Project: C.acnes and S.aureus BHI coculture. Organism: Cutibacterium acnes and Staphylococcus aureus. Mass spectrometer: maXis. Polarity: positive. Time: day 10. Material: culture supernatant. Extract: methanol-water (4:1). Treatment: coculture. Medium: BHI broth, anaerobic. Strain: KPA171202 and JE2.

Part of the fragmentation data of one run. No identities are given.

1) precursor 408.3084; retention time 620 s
top, above 60% of base peak: 250.1776 | mid, 5-25%: 108.0436, 150.0844, 164.1029, 178.1202, 179.1208, 192.1339, 206.1099, 206.1517, 207.1484, 221.1736, 248.1562, 251.1812, 266.1713, 267.1747 | low, below 5%: 105.0353, 136.0694, 137.0768, 145.0998, 151.0901, 165.1075, 172.0381, 172.0796, 180.0791, 193.1414, 194.1195, 195.0967, 196.1336, 209.0898, 220.1656, 221.0751, 261.1578, 263.1103, 345.1079, 363.1756, 406.2942

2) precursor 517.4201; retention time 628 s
top, above 60% of base peak: 132.1021 | mid, 5-25%: 95.0834, 107.0871, 109.1001, 131.0872, 133.1062, 163.1485, 175.1488, 181.1599, 193.1586, 228.1957, 515.3926 | low, below 5%: 105.0685, 111.0786, 119.0830, 121.1018, 127.0772, 135.1154, 137.0928, 141.0910, 149.1341, 151.1126, 151.1455, 173.1313, 194.1598, 198.1850, 199.1887, 209.1755, 210.0876, 229.1792

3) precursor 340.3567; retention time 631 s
top, above 60% of base peak: 338.2845, 340.3568 | mid, 5-25%: 134.0960, 268.2079 | low, below 5%: 102.0894, 109.0974, 127.0983, 135.1019, 170.1572, 178.0490, 179.0278, 183.1134, 186.1896, 200.0204, 206.0900, 211.0487, 237.0955, 251.1395, 266.1924, 267.1971, 294.1222, 294.1726, 298.1384

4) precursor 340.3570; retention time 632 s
top, above 60% of base peak: 338.2847, 340.3573 | mid, 5-25%: 102.0884, 134.0957, 267.1967 | low, below 5%: 96.0792, 109.0358, 109.0675, 111.1132, 122.0784, 130.1215, 135.0987, 136.0737, 166.0641, 167.1203, 168.1009, 173.0845, 176.0373, 182.0772, 200.2017, 209.1180, 210.0354, 211.1377, 213.1507, 223.1992, 225.0351, 241.0827, 242.2514, 251.0960, 281.0961, 293.1607, 294.1673, 295.1257, 295.1799, 338.1602, 338.3440

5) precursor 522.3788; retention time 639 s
top, above 60% of base peak: 149.0224 | mid, 5-25%: 132.1010, 133.1054, 150.0249, 167.0351 | low, below 5%: 111.0443, 116.0715, 117.0582, 120.0851, 124.0902, 132.1252, 165.0742, 180.0696, 203.0583, 251.1015, 254.0411, 292.1270, 295.0853, 313.0886, 354.3202, 390.1780, 392.1531, 409.1437, 438.3404, 481.2024

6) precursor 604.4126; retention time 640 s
top, above 60% of base peak: 361.1898 | high, 25-60%: 417.2563 | mid, 5-25%: 305.1311, 306.1343, 362.1972, 377.1908, 418.2592, 473.3167, 474.3256 | low, below 5%: 121.0274, 132.1001, 159.0861, 161.1347, 170.0437, 171.0282, 201.0994, 207.0824, 210.1776, 211.1436, 217.1014, 226.0610, 240.0812, 247.0645, 261.0903, 265.1003, 312.1999, 317.1089, 321.1344, 323.1776, 363.1902, 367.1244, 419.2611, 433.2531, 473.3712, 601.5248, 602.5322

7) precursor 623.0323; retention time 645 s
top, above 60% of base peak: 540.0065, 623.0318 | high, 25-60%: 393.9720, 477.9898, 558.0172 | mid, 5-25%: 269.9360, 289.9432, 331.9558, 351.9588, 353.9555, 413.9775, 415.9739, 455.9884, 457.9836, 475.9941, 541.0092 | low, below 5%: 204.9729, 245.9357, 287.9490, 290.9280, 291.9408, 333.9500, 349.9650, 371.9680, 395.9666, 416.9572, 476.9983, 478.9875, 559.0212

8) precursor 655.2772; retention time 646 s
top, above 60% of base peak: 655.2749 | mid, 5-25%: 237.1288, 281.2995, 282.2751, 283.2787, 299.3073, 537.5441, 596.2684, 653.2670 | low, below 5%: 117.0719, 118.0838, 124.0871, 182.0446, 185.9862, 193.0561, 198.0762, 214.1162, 216.0431, 229.1478, 245.1275, 246.1146, 251.1606, 268.0710, 280.0551, 353.1191, 369.1900, 421.1581, 422.2102, 438.1467, 597.2575, 652.2683, 653.4357

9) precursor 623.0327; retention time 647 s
top, above 60% of base peak: 540.0057, 623.0327 | high, 25-60%: 477.9904, 558.0175 | mid, 5-25%: 287.9474, 289.9421, 291.9392, 331.9523, 351.9603, 353.9567, 373.9662, 393.9717, 413.9777, 415.9722, 455.9877, 457.9823, 475.9946, 478.9904, 541.0120 | low, below 5%: 119.0837, 125.9911, 204.9739, 248.9769, 267.9392, 269.9338, 309.9509, 311.9473, 329.9579, 333.9495, 349.9635, 352.9459, 391.9691, 395.9705, 456.9910, 494.0009, 559.0198

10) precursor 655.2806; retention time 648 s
top, above 60% of base peak: 655.2747 | mid, 5-25%: 244.1289, 281.2981, 282.2835, 299.3026, 653.2609 | low, below 5%: 147.0771, 183.1536, 187.0999, 211.0897, 229.1560, 234.1231, 243.0472, 251.0441, 255.0760, 256.1186, 277.0553, 298.1749, 300.3112, 310.1133, 321.1360, 357.1490, 362.0959, 365.2025, 369.1245, 381.1590, 407.1252, 425.2172, 429.2197, 464.2048, 540.2630, 596.2523, 653.4363

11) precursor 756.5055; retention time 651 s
top, above 60% of base peak: 119.0843 | mid, 5-25%: 111.0403, 120.0909, 132.0966, 182.0446, 183.1448, 215.1387, 220.1339, 326.2055, 344.1841, 381.1465, 491.3294, 625.4155, 626.4207 | low, below 5%: 109.0262, 133.0680, 135.0798, 173.0992, 189.0745, 211.2030, 212.1021, 213.0531, 213.1857, 224.0607, 245.1251, 339.2737, 356.1166, 357.2746, 385.3528, 415.2236, 427.1990, 451.2259, 481.2166, 570.2446

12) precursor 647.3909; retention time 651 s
top, above 60% of base peak: 647.3917 | mid, 5-25%: 164.0254, 177.1193, 183.1112, 306.1255, 396.1668, 606.3094, 645.4922 | low, below 5%: 119.0732, 138.0926, 230.1205, 243.1316, 247.1064, 252.2706, 264.1360, 267.1498, 269.1516, 386.0912, 387.2618, 421.1796, 432.2154, 462.1109, 505.2729, 571.2803, 603.3394

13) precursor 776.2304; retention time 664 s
top, above 60% of base peak: 355.0689, 359.0266 | high, 25-60%: 223.0626, 285.0082, 299.0630, 356.0677, 371.1033 | mid, 5-25%: 167.0539, 224.0652, 225.0505, 226.0461, 239.0941, 281.0486, 286.0120, 287.0092, 297.0856, 300.0592, 301.0696, 303.0196, 357.0637, 360.0302, 361.0236, 372.1041, 373.0831, 429.0884, 430.0898, 431.0836, 445.1171 | low, below 5%: 227.0372, 341.0167, 358.0692, 374.0787, 375.0789, 446.1205, 503.0988, 504.1077

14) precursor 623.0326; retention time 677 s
top, above 60% of base peak: 540.0065, 623.0318 | high, 25-60%: 475.9924, 477.9884, 558.0180 | mid, 5-25%: 289.9450, 290.9279, 292.9286, 331.9517, 349.9621, 351.9573, 371.9652, 393.9659, 413.9770, 415.9735, 455.9850, 457.9837, 478.9741, 541.0029, 559.0207 | low, below 5%: 125.9917, 168.0024, 247.9317, 265.9469, 274.9363, 290.0031, 291.9372, 309.9524, 311.9403, 329.9512, 352.9461, 353.9554, 391.9764, 411.9834, 414.9661, 602.0246

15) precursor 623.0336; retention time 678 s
top, above 60% of base peak: 540.0074, 623.0339 | high, 25-60%: 475.9908, 477.9908, 558.0174 | mid, 5-25%: 204.9705, 245.9347, 274.9335, 287.9493, 289.9424, 331.9525, 351.9563, 352.9476, 353.9543, 371.9625, 373.9655, 393.9717, 413.9746, 414.9798, 415.9731, 455.9909, 457.9850, 478.9931, 541.0145 | low, below 5%: 168.0022, 248.9853, 267.9405, 290.0063, 291.9381, 349.9690, 416.9573, 494.0101, 519.9967

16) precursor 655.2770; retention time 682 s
top, above 60% of base peak: 655.2763 | mid, 5-25%: 127.1079, 132.1005, 175.1518, 193.0738, 222.1126, 229.1531, 237.1302, 239.0495, 239.1569, 244.1288, 258.1406, 281.2901, 293.1196, 299.2977, 338.1652, 355.0322, 369.1542, 383.0995, 396.1711, 397.1882, 407.1654, 527.1489, 537.5403, 579.3766, 611.2552, 617.2606

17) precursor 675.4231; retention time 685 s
top, above 60% of base peak: 675.4232 | low, below 5%: 108.0504, 120.0876, 126.1436, 138.0515, 223.0893, 224.0949, 226.0128, 291.1451, 308.1483, 325.1408, 348.1845, 352.0653, 485.1197, 628.3368, 673.5146

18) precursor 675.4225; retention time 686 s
top, above 60% of base peak: 675.4218 | low, below 5%: 102.1245, 109.0996, 129.0551, 132.1013, 163.1369, 182.1183, 188.0700, 209.1076, 231.1403, 243.1089, 270.0424, 277.1432, 301.0820, 375.1133, 381.1579, 403.2736, 415.2133, 419.1831, 520.1872, 562.2636, 613.5701, 632.3527, 673.4642

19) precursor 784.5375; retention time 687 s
top, above 60% of base peak: 119.0842 | mid, 5-25%: 120.0871, 129.0537, 132.0960, 133.0596, 135.0795, 222.0798, 358.0526, 358.1652, 385.2867, 489.1571, 519.3723, 595.2361, 647.4164, 653.4412, 654.4343, 655.4539 | low, below 5%: 103.0511, 338.2234, 386.3124

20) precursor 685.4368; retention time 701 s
top, above 60% of base peak: 685.4357 | mid, 5-25%: 98.0606, 226.0656, 329.0806 | low, below 5%: 164.1088, 238.1169, 283.0938, 309.0992, 321.0928, 351.0692, 380.2222, 381.1703, 381.2891

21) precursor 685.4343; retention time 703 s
top, above 60% of base peak: 685.4385 | low, below 5%: 174.0106, 196.0724, 212.1259, 236.1536, 239.0916, 247.9992, 249.1579, 252.0861, 266.1007, 271.0410, 293.0564, 329.0849, 353.1177, 358.1692, 359.1453, 375.1485, 569.1193, 683.2535

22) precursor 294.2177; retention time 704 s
top, above 60% of base peak: 249.1589 | mid, 5-25%: 125.0693, 130.0636, 137.0746, 157.0494, 158.0577, 159.0652, 162.0896, 165.1052, 193.1324, 201.1036, 220.1153, 221.1652, 237.1200, 247.1053, 247.1432, 250.1612, 292.2004 | low, below 5%: 109.0258, 110.0597, 121.0976, 135.1021, 135.9729, 146.0642, 191.1153, 193.0919, 221.1317, 235.1357, 246.2210

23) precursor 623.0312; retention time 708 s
top, above 60% of base peak: 540.0037, 623.0312 | high, 25-60%: 477.9918, 558.0088 | mid, 5-25%: 184.8241, 268.1214, 289.9430, 310.0073, 310.9902, 311.2905, 329.0847, 329.9582, 331.9560, 333.9529, 351.9581, 352.9550, 365.2247, 392.9760, 393.9672, 394.1366, 413.9750, 415.9716, 416.9754, 455.9865, 457.9855, 475.9902, 541.0139, 620.4242, 621.2536, 621.4214 | low, below 5%: 123.9950, 168.0017, 270.0997, 301.1018, 440.1364, 478.9842

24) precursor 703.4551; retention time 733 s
top, above 60% of base peak: 703.4539 | low, below 5%: 119.0899, 247.1013, 261.0314, 299.1520, 358.1672, 363.1304, 387.1184, 389.2543, 410.1938, 452.1773, 556.2243, 701.5294

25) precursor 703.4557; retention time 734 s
top, above 60% of base peak: 703.4564 | low, below 5%: 119.0868, 162.0477, 261.1316, 263.1400, 266.1108, 351.0834, 358.1633, 359.0233, 378.1431, 394.1473, 419.1837, 424.1511, 522.1381, 551.6226, 631.1611, 701.5365

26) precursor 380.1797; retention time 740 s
top, above 60% of base peak: 237.1210, 336.1901 | high, 25-60%: 291.1687, 336.2266 | mid, 5-25%: 107.0467, 112.0699, 124.0304, 126.0884, 135.1097, 145.1005, 172.0298, 175.0330, 180.1014, 191.1233, 194.0840, 206.1167, 222.0195, 223.1069, 225.1484, 233.1182, 234.1135, 236.1255, 263.1326, 265.1115, 267.0620, 273.1549, 279.0359, 279.1732, 292.1745, 293.1802, 295.2022, 322.2070, 337.2055, 337.2273, 352.2591, 380.1833

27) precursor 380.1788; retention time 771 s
top, above 60% of base peak: 237.1218 | high, 25-60%: 291.1685, 336.1911, 336.2257 | mid, 5-25%: 112.0712, 126.0896, 166.0849, 176.0675, 178.0818, 180.1010, 193.1315, 194.0786, 206.1144, 211.1455, 225.1586, 234.1136, 263.1404, 264.1733, 292.1762, 337.1960, 337.2322 | low, below 5%: 170.0206, 175.0370, 179.0909, 182.0324, 191.1110, 192.1437, 199.0315, 213.0847, 226.1608, 235.1165, 236.1299, 265.1121, 279.0818, 279.1665, 295.1992

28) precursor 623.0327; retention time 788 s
top, above 60% of base peak: 540.0056, 623.0311 | high, 25-60%: 477.9883, 558.0195 | mid, 5-25%: 289.9425, 331.9523, 351.9590, 353.9569, 393.9720, 413.9760, 415.9728, 455.9854, 457.9835, 475.9948, 541.0089 | low, below 5%: 125.9910, 269.9377, 290.9297, 291.9391, 329.9587, 333.9479, 373.9612, 391.9754, 395.9662, 478.9921, 559.0222, 602.0247

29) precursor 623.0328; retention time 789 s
top, above 60% of base peak: 540.0045, 623.0312 | high, 25-60%: 475.9931, 477.9890, 558.0160 | mid, 5-25%: 289.9431, 331.9529, 351.9612, 393.9691, 413.9753, 415.9729, 455.9882, 457.9835, 541.0087 | low, below 5%: 125.9902, 287.9450, 290.9272, 291.9384, 309.9496, 329.9572, 333.9479, 353.9554, 373.9640, 391.9740, 395.9636, 416.9586, 478.9844, 559.0210

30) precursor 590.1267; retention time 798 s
top, above 60% of base peak: 152.0555 | mid, 5-25%: 97.0263, 129.0963, 147.0451, 147.0774, 153.0568, 179.1243, 181.1455, 199.0698, 200.0350, 201.1296, 227.0653, 300.1221, 340.1841, 404.8802, 407.6808, 433.1866, 487.1901, 582.0566 | low, below 5%: 134.0459, 136.0763, 200.0029, 200.0833, 211.1175, 226.1543, 245.1111, 268.1785, 298.1056, 318.1575, 330.0635, 366.9564, 388.9960, 402.4728, 417.3429, 462.5100, 575.1494

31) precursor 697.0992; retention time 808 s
top, above 60% of base peak: 622.0282 | mid, 5-25%: 540.0084, 623.0339 | low, below 5%: 126.0550, 129.0996, 130.0458, 134.0965, 141.1044, 152.0539, 195.0792, 195.1144, 198.1253, 215.0676, 217.1148, 226.1161, 227.1019, 240.0784, 271.1320, 278.0818, 278.1573, 280.9877, 301.1494, 390.1301, 412.2352, 457.3355, 500.0476, 509.2606, 525.1002, 535.8102, 557.4293, 558.0090, 583.2232, 624.0439, 626.2678, 649.2391, 695.2387

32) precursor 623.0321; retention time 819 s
top, above 60% of base peak: 540.0063, 623.0326 | high, 25-60%: 477.9885, 558.0175 | mid, 5-25%: 289.9424, 331.9539, 351.9602, 353.9560, 393.9700, 413.9767, 415.9713, 455.9862, 457.9842, 475.9924, 541.0096 | low, below 5%: 287.9467, 290.9273, 291.9385, 329.9615, 373.9644, 478.9888, 559.0199

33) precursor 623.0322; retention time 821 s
top, above 60% of base peak: 540.0058, 623.0317 | high, 25-60%: 477.9893, 558.0166 | mid, 5-25%: 289.9433, 331.9543, 351.9597, 393.9699, 413.9761, 415.9729, 455.9864, 457.9835, 475.9937, 541.0085 | low, below 5%: 269.9358, 287.9473, 291.9398, 311.9476, 329.9572, 333.9515, 353.9554, 373.9634, 395.9657, 478.9927, 559.0190

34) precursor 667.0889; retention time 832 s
top, above 60% of base peak: 622.0291 | mid, 5-25%: 540.0076, 558.0127, 623.0305 | low, below 5%: 97.0316, 110.0738, 129.0985, 152.0537, 175.0243, 197.1042, 200.1063, 203.0703, 258.1336, 259.0941, 265.1245, 269.9327, 270.9751, 278.1124, 291.0638, 297.0793, 310.1190, 319.9769, 327.1717, 348.0194, 350.1377, 434.9685, 457.1219, 477.9955, 512.8836, 540.9991, 624.0377, 627.7542

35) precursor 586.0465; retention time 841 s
top, above 60% of base peak: 558.0134 | high, 25-60%: 152.0569, 586.0482 | mid, 5-25%: 130.0482, 144.0615, 206.0549, 209.0916, 228.9714, 245.0832, 266.1407, 288.9356, 296.0909, 303.1186, 313.9298, 323.1059, 329.9624, 396.9376, 401.9832, 413.9798, 431.9897, 455.9986, 475.9872, 494.0121, 496.0354, 559.0208
